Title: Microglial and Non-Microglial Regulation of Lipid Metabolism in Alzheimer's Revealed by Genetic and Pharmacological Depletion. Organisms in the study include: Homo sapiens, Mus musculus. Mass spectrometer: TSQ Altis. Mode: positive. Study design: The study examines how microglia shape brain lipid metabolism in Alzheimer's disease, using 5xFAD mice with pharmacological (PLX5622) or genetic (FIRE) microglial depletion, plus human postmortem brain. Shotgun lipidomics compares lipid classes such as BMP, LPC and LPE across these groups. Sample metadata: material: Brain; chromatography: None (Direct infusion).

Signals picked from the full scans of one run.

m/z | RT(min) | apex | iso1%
686.5 | 6.49 | 4.2e5 | -
915.5 | 6.50 | 5.6e5 | -
747.3 | 6.51 | 4.8e5 | -
882.4 | 6.53 | 5.7e5 | -
881.4 | 6.53 | 4.4e5 | -
701.6 | 6.55 | 4.7e5 | -
838.7 | 6.58 | 5.1e5 | -
668.6 | 6.58 | 4.6e5 | -
722.7 | 6.59 | 4.5e5 | -
778.7 | 6.59 | 4.4e5 | -
731.5 | 6.59 | 4.1e5 | -
830.5 | 6.61 | 1.1e6 | -
684.5 | 6.62 | 5.5e5 | -
806.8 | 6.63 | 6.0e5 | -
751.2 | 6.66 | 5.4e5 | -
672.5 | 6.67 | 4.2e5 | -
636.9 | 6.67 | 4.1e5 | -
601.3 | 6.67 | 3.8e5 | -
724.7 | 6.69 | 5.2e5 | -
606.7 | 6.69 | 3.9e5 | -
748.6 | 6.70 | 4.1e5 | -
801.3 | 6.73 | 5.0e5 | -
847.1 | 6.73 | 3.8e5 | -
851.6 | 6.74 | 5.4e5 | -
710.5 | 6.75 | 1.1e6 | -
858.5 | 6.75 | 8.7e5 | -
731.7 | 6.75 | 4.1e5 | -
773.5 | 6.77 | 9.2e5 | -
722.7 | 6.79 | 4.8e5 | -
944.7 | 6.81 | 5.3e5 | -
803.9 | 6.81 | 4.7e5 | -
778.2 | 6.82 | 5.2e5 | -
625.5 | 6.83 | 3.9e5 | -
710.1 | 6.85 | 3.9e5 | -
702.5 | 6.87 | 7.8e5 | -
631.5 | 6.89 | 6.0e5 | -
786.1 | 6.91 | 4.6e5 | -
631.9 | 6.91 | 3.8e5 | -
776.3 | 6.93 | 4.9e5 | -
728.2 | 6.98 | 1.1e6 | -
